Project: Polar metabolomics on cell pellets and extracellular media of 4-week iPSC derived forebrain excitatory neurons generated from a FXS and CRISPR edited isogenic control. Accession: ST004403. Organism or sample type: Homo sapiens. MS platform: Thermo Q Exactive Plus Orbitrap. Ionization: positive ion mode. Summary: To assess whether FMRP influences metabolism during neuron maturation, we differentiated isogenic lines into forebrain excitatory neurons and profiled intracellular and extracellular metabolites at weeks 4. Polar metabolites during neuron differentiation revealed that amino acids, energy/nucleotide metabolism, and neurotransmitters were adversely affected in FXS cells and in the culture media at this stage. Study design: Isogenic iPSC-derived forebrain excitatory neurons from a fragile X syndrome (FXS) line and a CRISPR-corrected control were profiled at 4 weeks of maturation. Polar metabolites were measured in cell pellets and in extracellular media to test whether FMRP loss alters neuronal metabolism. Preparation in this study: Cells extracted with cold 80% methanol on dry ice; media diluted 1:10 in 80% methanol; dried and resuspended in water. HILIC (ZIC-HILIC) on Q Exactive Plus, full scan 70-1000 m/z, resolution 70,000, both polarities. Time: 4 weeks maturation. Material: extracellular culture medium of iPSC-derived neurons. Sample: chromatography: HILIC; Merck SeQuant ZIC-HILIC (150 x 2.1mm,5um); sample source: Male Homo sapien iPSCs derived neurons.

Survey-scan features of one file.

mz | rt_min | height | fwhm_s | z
85.029 | 7.76 | 1.4e5 | 9 | -
433.203 | 7.76 | 1.2e5 | 10 | -
261.121 | 7.76 | 1.2e5 | 9 | -
271.143 | 7.76 | 1.1e5 | 20 | -
258.094 | 7.76 | 9.6e4 | 9 | -
93.045 | 7.76 | 9.3e4 | 9 | -
201.160 | 7.76 | 9.2e4 | 19 | -
559.138 | 7.76 | 8.2e4 | 9 | -
124.079 | 7.78 | 4.1e5 | 10 | -
260.072 | 7.78 | 3.6e5 | 14 | -
233.036 | 7.78 | 3.4e5 | 9 | -
230.045 | 7.78 | 3.0e5 | 11 | -
180.062 | 7.78 | 2.1e5 | 21 | -
137.082 | 7.78 | 2.0e5 | 97 | -
133.063 | 7.78 | 1.9e5 | 14 | -
173.129 | 7.78 | 1.6e5 | 69 | -
220.133 | 7.78 | 1.5e5 | 21 | -
76.040 | 7.78 | 1.4e5 | 14 | -
251.054 | 7.78 | 1.2e5 | 19 | -
154.086 | 7.78 | 9.3e4 | 16 | -
101.060 | 7.78 | 8.2e4 | 29 | -
364.121 | 7.78 | 7.6e4 | 20 | -
353.174 | 7.80 | 2.3e5 | 7 | -
120.052 | 7.80 | 2.2e5 | 11 | -
274.071 | 7.80 | 2.0e5 | 11 | -
159.077 | 7.80 | 1.3e5 | 23 | -
263.146 | 7.80 | 1.1e5 | 16 | -
228.196 | 7.80 | 7.6e4 | 60 | -
113.071 | 7.83 | 5.7e5 | 143 | -
446.110 | 7.83 | 2.4e5 | 14 | -
392.151 | 7.83 | 2.0e5 | 9 | -
75.058 | 7.83 | 1.6e5 | 16 | -
252.048 | 7.83 | 1.2e5 | 14 | -
202.108 | 7.83 | 9.5e4 | 39 | -
164.082 | 7.83 | 9.2e4 | 60 | -
140.071 | 7.83 | 6.8e4 | 16 | -
367.164 | 7.85 | 5.0e5 | 24 | -
156.063 | 7.85 | 3.4e5 | 9 | -
138.066 | 7.85 | 2.6e5 | 106 | -
414.133 | 7.85 | 2.5e5 | 6 | -
158.077 | 7.85 | 2.2e5 | 14 | -
156.094 | 7.85 | 2.2e5 | 29 | -
377.185 | 7.85 | 2.1e5 | 29 | -
154.098 | 7.85 | 1.9e5 | 10 | -
141.102 | 7.85 | 1.5e5 | 76 | -
331.054 | 7.85 | 1.2e5 | 10 | -
188.128 | 7.85 | 1.1e5 | 31 | -
115.051 | 7.85 | 8.5e4 | 70 | -
239.128 | 7.85 | 7.7e4 | 14 | -
110.083 | 7.85 | 7.4e4 | 16 | -
156.085 | 7.88 | 6.3e5 | 24 | -
110.067 | 7.88 | 3.9e5 | 6 | -
156.098 | 7.88 | 3.0e5 | 13 | -
156.056 | 7.88 | 2.7e5 | 13 | -
287.028 | 7.88 | 2.0e5 | 10 | -
343.164 | 7.88 | 1.8e5 | 10 | -
184.074 | 7.88 | 1.5e5 | 7 | -
154.059 | 7.88 | 1.2e5 | 14 | -
278.248 | 7.88 | 1.2e5 | 64 | -
167.093 | 7.88 | 1.1e5 | 43 | -
110.064 | 7.88 | 1.1e5 | 21 | -
167.154 | 7.88 | 1.0e5 | 21 | -
97.085 | 7.88 | 8.7e4 | 14 | -
99.067 | 7.88 | 8.6e4 | 30 | -
353.036 | 7.88 | 8.5e4 | 11 | -
183.096 | 7.88 | 6.6e4 | 11 | -
194.033 | 7.90 | 7.1e5 | 19 | -
133.074 | 7.90 | 7.0e5 | 10 | -
292.103 | 7.90 | 3.6e5 | 13 | -
115.089 | 7.90 | 2.9e5 | 21 | -
491.180 | 7.90 | 2.0e5 | 11 | -
201.044 | 7.90 | 2.0e5 | 9 | -
97.992 | 7.90 | 1.6e5 | 29 | -
234.054 | 7.90 | 1.4e5 | 14 | -
221.018 | 7.90 | 1.3e5 | 6 | -
136.048 | 7.90 | 1.2e5 | 14 | -
411.128 | 7.90 | 1.1e5 | 10 | -
193.144 | 7.90 | 1.0e5 | 26 | -
96.056 | 7.90 | 5.4e4 | 10 | -
368.063 | 7.92 | 3.4e5 | 14 | -
457.143 | 7.92 | 3.0e5 | 10 | -
139.050 | 7.92 | 2.3e5 | 30 | -
390.046 | 7.92 | 2.0e5 | 11 | -
362.083 | 7.92 | 1.9e5 | 13 | -
241.155 | 7.92 | 1.2e5 | 36 | -
212.212 | 7.92 | 1.2e5 | 11 | -
152.071 | 7.92 | 1.1e5 | 76 | -
184.079 | 7.92 | 9.8e4 | 11 | -
111.069 | 7.95 | 6.3e5 | 13 | -
98.072 | 7.95 | 6.2e5 | 103 | -
82.053 | 7.95 | 3.7e5 | 27 | -
131.082 | 7.95 | 3.5e5 | 11 | -
200.067 | 7.95 | 2.1e5 | 17 | -
284.106 | 7.95 | 2.0e5 | 11 | -
216.015 | 7.95 | 2.0e5 | 16 | -
554.144 | 7.95 | 1.7e5 | 6 | -
105.045 | 7.95 | 1.2e5 | 36 | -
319.086 | 7.95 | 1.1e5 | 10 | -
175.098 | 7.95 | 9.3e4 | 13 | -
213.094 | 7.95 | 9.2e4 | 11 | -
566.099 | 7.97 | 3.8e5 | 10 | 1
156.065 | 7.97 | 3.7e5 | 11 | -
377.092 | 7.97 | 3.5e5 | 11 | -
110.068 | 7.97 | 3.3e5 | 26 | -
209.033 | 7.97 | 3.2e5 | 40 | -
333.128 | 7.97 | 3.2e5 | 11 | -
94.063 | 7.97 | 1.7e5 | 10 | -
179.056 | 7.97 | 1.4e5 | 16 | -
405.021 | 7.97 | 1.1e5 | 20 | -
151.087 | 7.97 | 1.1e5 | 11 | -
355.109 | 7.97 | 8.8e4 | 7 | -
167.081 | 7.97 | 7.6e4 | 11 | -
110.109 | 7.97 | 5.9e4 | 16 | -
369.061 | 7.99 | 7.0e5 | 17 | -
389.048 | 7.99 | 6.4e5 | 17 | -
136.087 | 7.99 | 2.8e5 | 132 | -
355.097 | 7.99 | 1.9e5 | 11 | -
544.117 | 7.99 | 1.8e5 | 9 | -
522.135 | 7.99 | 1.5e5 | 14 | -
148.087 | 7.99 | 1.1e5 | 52 | -
311.146 | 7.99 | 1.1e5 | 11 | -
114.128 | 7.99 | 8.9e4 | 11 | -
121.076 | 7.99 | 7.3e4 | 9 | -
348.070 | 8.02 | 2.9e5 | 11 | -
88.113 | 8.02 | 2.6e5 | 83 | -
166.098 | 8.02 | 1.7e5 | 103 | -
254.021 | 8.02 | 1.6e5 | 14 | -
333.116 | 8.02 | 1.4e5 | 13 | -
211.029 | 8.02 | 1.1e5 | 39 | -
156.090 | 8.04 | 4.3e5 | 26 | -
253.023 | 8.04 | 2.4e5 | 39 | -
391.043 | 8.04 | 2.3e5 | 19 | -
128.954 | 8.04 | 1.5e5 | 9 | -
371.058 | 8.04 | 1.1e5 | 23 | -
166.065 | 8.04 | 1.1e5 | 9 | -
183.078 | 8.04 | 9.4e4 | 9 | -
368.091 | 8.07 | 2.1e5 | 11 | -
84.056 | 8.07 | 9.6e4 | 39 | -
168.113 | 8.07 | 9.2e4 | 14 | -
180.044 | 8.07 | 9.2e4 | 6 | -
91.055 | 8.07 | 8.6e4 | 7 | -
156.063 | 8.09 | 3.3e5 | 14 | -
557.099 | 8.09 | 3.3e5 | 11 | 1
207.014 | 8.09 | 3.2e5 | 11 | -
324.115 | 8.09 | 2.1e5 | 16 | -
346.097 | 8.09 | 1.8e5 | 10 | -
153.102 | 8.09 | 1.3e5 | 31 | -
255.018 | 8.09 | 1.2e5 | 23 | -
110.079 | 8.09 | 1.2e5 | 27 | -
535.117 | 8.09 | 1.0e5 | 7 | -
147.168 | 8.09 | 1.0e5 | 43 | -
445.165 | 8.09 | 9.7e4 | 11 | -
126.022 | 8.11 | 4.3e5 | 11 | -
359.091 | 8.11 | 4.0e5 | 10 | -
315.127 | 8.11 | 3.5e5 | 9 | -
158.084 | 8.11 | 2.7e5 | 23 | -
402.127 | 8.11 | 1.7e5 | 9 | -
124.041 | 8.11 | 1.5e5 | 50 | -
324.128 | 8.11 | 1.5e5 | 11 | -
382.043 | 8.11 | 1.5e5 | 7 | -
513.135 | 8.11 | 1.5e5 | 6 | -
368.069 | 8.11 | 1.4e5 | 23 | -
170.117 | 8.11 | 1.1e5 | 10 | -
166.046 | 8.11 | 1.1e5 | 20 | -
226.050 | 8.11 | 1.0e5 | 7 | -
251.054 | 8.11 | 1.0e5 | 7 | -
119.086 | 8.11 | 8.8e4 | 53 | -
147.084 | 8.14 | 5.5e5 | 11 | -
337.097 | 8.14 | 3.8e5 | 11 | -
358.065 | 8.14 | 3.7e5 | 13 | -
110.027 | 8.14 | 2.5e5 | 10 | -
147.134 | 8.14 | 2.4e5 | 11 | -
130.098 | 8.14 | 2.1e5 | 14 | -
331.092 | 8.14 | 2.0e5 | 10 | -
337.109 | 8.14 | 1.9e5 | 9 | -
505.147 | 8.14 | 1.7e5 | 11 | -
130.063 | 8.14 | 1.5e5 | 9 | -
169.986 | 8.14 | 1.3e5 | 7 | -
302.146 | 8.14 | 1.3e5 | 7 | -
315.115 | 8.16 | 5.2e5 | 9 | -
142.123 | 8.16 | 4.5e5 | 19 | -
210.072 | 8.16 | 2.4e5 | 14 | -
236.073 | 8.16 | 2.4e5 | 11 | -
461.184 | 8.16 | 2.1e5 | 6 | -
112.040 | 8.16 | 2.1e5 | 13 | -
85.042 | 8.16 | 1.7e5 | 7 | -
164.082 | 8.16 | 1.1e5 | 66 | -
156.015 | 8.16 | 1.1e5 | 14 | -
85.052 | 8.16 | 1.1e5 | 10 | -
111.078 | 8.16 | 1.1e5 | 16 | -
124.112 | 8.16 | 9.4e4 | 14 | -
146.093 | 8.18 | 7.0e5 | 13 | -
131.047 | 8.18 | 6.3e5 | 11 | -
81.045 | 8.18 | 4.4e5 | 108 | -
173.092 | 8.18 | 3.0e5 | 11 | -
85.029 | 8.18 | 3.0e5 | 17 | -
380.047 | 8.18 | 2.1e5 | 14 | -
79.042 | 8.18 | 2.1e5 | 11 | -
368.185 | 8.18 | 2.0e5 | 9 | -
360.061 | 8.18 | 1.8e5 | 10 | -
154.087 | 8.18 | 1.7e5 | 14 | -
512.102 | 8.18 | 1.7e5 | 10 | -
193.059 | 8.18 | 1.3e5 | 9 | -
225.054 | 8.18 | 1.3e5 | 13 | -
160.097 | 8.18 | 1.1e5 | 29 | -
673.199 | 8.18 | 1.0e5 | 6 | -
129.139 | 8.21 | 2.5e5 | 98 | -
722.163 | 8.21 | 1.8e5 | 7 | -
187.108 | 8.21 | 1.2e5 | 14 | -
70.066 | 8.23 | 5.8e5 | 27 | -
244.098 | 8.23 | 4.4e5 | 40 | -
235.080 | 8.23 | 2.9e5 | 26 | -
733.160 | 8.23 | 2.8e5 | 17 | 1
732.165 | 8.23 | 2.8e5 | 17 | -
582.273 | 8.23 | 2.2e5 | 19 | -
143.154 | 8.23 | 2.2e5 | 69 | -
527.141 | 8.23 | 2.1e5 | 16 | -
216.232 | 8.23 | 2.1e5 | 40 | -
679.212 | 8.23 | 1.8e5 | 9 | -
103.087 | 8.23 | 1.4e5 | 14 | -
715.207 | 8.23 | 1.1e5 | 6 | -
161.092 | 8.23 | 8.4e4 | 13 | -
286.238 | 8.23 | 6.7e4 | 20 | -
511.161 | 8.26 | 3.7e5 | 10 | 1
180.087 | 8.26 | 1.9e5 | 13 | -
130.065 | 8.26 | 1.8e5 | 9 | -
112.112 | 8.26 | 1.7e5 | 122 | -
130.123 | 8.26 | 1.4e5 | 40 | -
130.061 | 8.26 | 1.3e5 | 7 | -
127.050 | 8.26 | 1.2e5 | 67 | -
204.087 | 8.26 | 7.6e4 | 13 | -
127.039 | 8.28 | 1.7e5 | 10 | -
186.124 | 8.28 | 1.3e5 | 13 | -
268.177 | 8.28 | 6.7e4 | 13 | -
114.066 | 8.30 | 7.2e5 | 27 | -
731.164 | 8.30 | 7.0e5 | 17 | -
388.181 | 8.30 | 3.8e5 | 11 | -
87.056 | 8.30 | 2.9e5 | 11 | -
586.214 | 8.30 | 2.7e5 | 16 | -
707.222 | 8.30 | 2.6e5 | 10 | 1
325.113 | 8.30 | 1.8e5 | 16 | -
97.040 | 8.30 | 1.8e5 | 50 | -
116.035 | 8.30 | 1.4e5 | 9 | -
163.060 | 8.30 | 1.2e5 | 9 | -
164.093 | 8.30 | 8.7e4 | 11 | -
115.051 | 8.30 | 8.1e4 | 34 | -
519.141 | 8.33 | 3.1e5 | 9 | -
145.050 | 8.33 | 1.9e5 | 13 | -
207.107 | 8.33 | 1.5e5 | 124 | -
97.029 | 8.33 | 1.2e5 | 11 | -
150.103 | 8.33 | 1.1e5 | 48 | -
155.043 | 8.33 | 1.1e5 | 14 | -
175.098 | 8.33 | 1.0e5 | 58 | -
345.075 | 8.33 | 9.4e4 | 7 | -
280.169 | 8.33 | 7.7e4 | 9 | -
554.112 | 8.33 | 7.0e4 | 6 | -
156.991 | 8.33 | 5.1e4 | 13 | -
387.087 | 8.35 | 3.4e5 | 10 | 1
542.157 | 8.35 | 1.6e5 | 11 | -
190.071 | 8.35 | 9.0e4 | 6 | -
108.056 | 8.35 | 8.0e4 | 19 | -
191.093 | 8.35 | 5.1e4 | 11 | -
168.102 | 8.35 | 4.9e4 | 9 | -
177.025 | 8.38 | 3.4e5 | 13 | -
187.144 | 8.38 | 6.9e4 | 9 | -
124.076 | 8.38 | 6.7e4 | 13 | -
202.108 | 8.38 | 5.9e4 | 20 | -
128.954 | 8.40 | 3.5e5 | 9 | -
124.041 | 8.40 | 1.4e5 | 32 | -
267.097 | 8.40 | 1.3e5 | 11 | -
144.928 | 8.40 | 8.9e4 | 9 | -
219.098 | 8.42 | 1.5e5 | 10 | -
120.045 | 8.42 | 1.4e5 | 10 | -
164.029 | 8.42 | 1.2e5 | 11 | -
188.128 | 8.42 | 6.8e4 | 17 | -
117.139 | 8.42 | 5.5e4 | 10 | -
200.041 | 8.45 | 6.8e5 | 13 | -
209.038 | 8.45 | 8.3e4 | 14 | -
347.156 | 8.47 | 4.1e5 | 10 | 1
492.130 | 8.47 | 1.4e5 | 9 | -
327.065 | 8.47 | 1.3e5 | 11 | -
121.076 | 8.47 | 8.5e4 | 11 | -
172.169 | 8.47 | 8.0e4 | 24 | -
226.050 | 8.47 | 7.6e4 | 30 | -
165.077 | 8.47 | 4.9e4 | 14 | -
364.121 | 8.50 | 1.8e5 | 30 | -
134.071 | 8.50 | 1.6e5 | 82 | -
87.045 | 8.50 | 1.4e5 | 16 | -
369.138 | 8.50 | 1.3e5 | 11 | -
180.062 | 8.50 | 1.2e5 | 22 | -
140.038 | 8.50 | 8.2e4 | 23 | -
312.048 | 8.50 | 7.6e4 | 9 | -
391.119 | 8.50 | 6.6e4 | 9 | -
121.084 | 8.50 | 6.5e4 | 22 | -
177.113 | 8.50 | 5.5e4 | 13 | -
283.088 | 8.50 | 5.1e4 | 6 | -
277.038 | 8.52 | 5.2e5 | 16 | -
255.044 | 8.52 | 3.4e5 | 16 | -
111.068 | 8.52 | 2.9e5 | 7 | -
382.068 | 8.52 | 2.1e5 | 14 | -
260.072 | 8.52 | 1.7e5 | 19 | -
165.988 | 8.52 | 1.3e5 | 22 | -
293.012 | 8.52 | 1.1e5 | 16 | -
233.062 | 8.54 | 4.2e5 | 13 | -
290.066 | 8.54 | 2.5e5 | 13 | -
338.104 | 8.54 | 2.0e5 | 10 | 1
404.063 | 8.54 | 1.8e5 | 11 | -
171.088 | 8.54 | 1.7e5 | 17 | -
339.021 | 8.54 | 1.4e5 | 17 | -
244.078 | 8.54 | 1.4e5 | 13 | -
192.024 | 8.54 | 1.2e5 | 9 | -
319.035 | 8.54 | 1.0e5 | 13 | -
249.039 | 8.54 | 9.3e4 | 13 | -
260.055 | 8.54 | 9.1e4 | 11 | -
361.101 | 8.54 | 9.0e4 | 13 | -
106.053 | 8.54 | 8.8e4 | 95 | -
235.059 | 8.54 | 8.6e4 | 9 | -
144.077 | 8.54 | 7.0e4 | 20 | -
331.965 | 8.54 | 6.4e4 | 11 | -
297.054 | 8.54 | 6.3e4 | 7 | -
96.056 | 8.54 | 5.7e4 | 10 | -
245.101 | 8.54 | 4.3e4 | 14 | -
70.066 | 8.57 | 4.9e5 | 69 | -
317.039 | 8.57 | 2.7e5 | 11 | -
214.067 | 8.57 | 2.0e5 | 7 | -
110.068 | 8.57 | 2.0e5 | 16 | -
110.069 | 8.57 | 1.6e5 | 14 | -
274.088 | 8.57 | 1.6e5 | 13 | -
72.056 | 8.57 | 1.3e5 | 10 | -
110.075 | 8.57 | 1.3e5 | 13 | -
296.070 | 8.57 | 1.0e5 | 14 | -
197.041 | 8.57 | 1.0e5 | 6 | -
263.146 | 8.57 | 8.6e4 | 55 | -
110.064 | 8.57 | 8.0e4 | 10 | -
128.032 | 8.57 | 7.8e4 | 9 | -
114.105 | 8.57 | 6.4e4 | 19 | -
268.104 | 8.57 | 5.3e4 | 29 | -
133.079 | 8.57 | 5.2e4 | 10 | -
153.077 | 8.59 | 6.7e5 | 10 | -
367.164 | 8.59 | 4.3e5 | 11 | -
76.040 | 8.59 | 3.9e5 | 13 | -
101.035 | 8.59 | 3.8e5 | 10 | -
111.069 | 8.59 | 2.6e5 | 10 | -
82.053 | 8.59 | 2.3e5 | 13 | -
600.283 | 8.59 | 2.0e5 | 39 | -
135.067 | 8.59 | 1.9e5 | 10 | -
445.165 | 8.59 | 1.9e5 | 19 | -
110.076 | 8.59 | 1.8e5 | 19 | -
184.027 | 8.59 | 1.6e5 | 10 | -
339.169 | 8.59 | 1.4e5 | 10 | -
360.086 | 8.59 | 1.4e5 | 10 | -
509.092 | 8.59 | 1.2e5 | 9 | -
160.181 | 8.59 | 9.4e4 | 30 | -
237.196 | 8.59 | 9.4e4 | 101 | -
175.119 | 8.59 | 9.3e4 | 35 | -
203.051 | 8.59 | 8.6e4 | 9 | -
257.041 | 8.59 | 8.6e4 | 11 | -
170.092 | 8.59 | 8.5e4 | 42 | -
212.106 | 8.59 | 6.7e4 | 9 | -
234.185 | 8.59 | 4.8e4 | 23 | -
188.093 | 8.59 | 4.1e4 | 10 | -
140.043 | 8.61 | 4.5e5 | 11 | -
216.063 | 8.61 | 3.7e5 | 11 | -
119.058 | 8.61 | 3.3e5 | 10 | -
238.045 | 8.61 | 2.6e5 | 11 | -
100.051 | 8.61 | 2.5e5 | 20 | -
271.022 | 8.61 | 1.8e5 | 16 | -
156.087 | 8.61 | 1.3e5 | 27 | -
156.017 | 8.61 | 1.1e5 | 10 | -
398.045 | 8.61 | 8.9e4 | 14 | -
228.196 | 8.61 | 7.3e4 | 283 | -
126.103 | 8.61 | 7.1e4 | 96 | -
165.102 | 8.61 | 6.2e4 | 29 | -
112.040 | 8.61 | 6.1e4 | 30 | -
220.019 | 8.64 | 3.0e5 | 11 | -
260.027 | 8.64 | 1.0e5 | 10 | -
358.113 | 8.64 | 9.4e4 | 13 | -
156.091 | 8.64 | 8.2e4 | 23 | -
347.043 | 8.64 | 7.4e4 | 6 | -
142.061 | 8.64 | 5.9e4 | 16 | -
191.093 | 8.64 | 5.9e4 | 23 | -
455.185 | 8.66 | 1.3e5 | 16 | -
249.108 | 8.66 | 1.1e5 | 9 | -
367.139 | 8.66 | 7.5e4 | 9 | -
125.000 | 8.66 | 7.4e4 | 10 | -
403.085 | 8.66 | 6.7e4 | 6 | -
398.232 | 8.66 | 5.8e4 | 20 | -
74.061 | 8.69 | 6.9e5 | 9 | -
367.121 | 8.69 | 5.1e5 | 14 | 1
262.051 | 8.69 | 3.7e5 | 14 | -
249.054 | 8.69 | 2.1e5 | 12 | -
333.080 | 8.69 | 1.9e5 | 9 | -
222.029 | 8.69 | 1.3e5 | 12 | -
578.209 | 8.69 | 1.1e5 | 7 | -
271.143 | 8.69 | 9.1e4 | 24 | -
285.119 | 8.69 | 8.9e4 | 12 | -
169.046 | 8.69 | 7.0e4 | 10 | -
383.095 | 8.69 | 6.9e4 | 9 | -
186.149 | 8.69 | 6.0e4 | 23 | -
166.046 | 8.69 | 5.8e4 | 10 | -
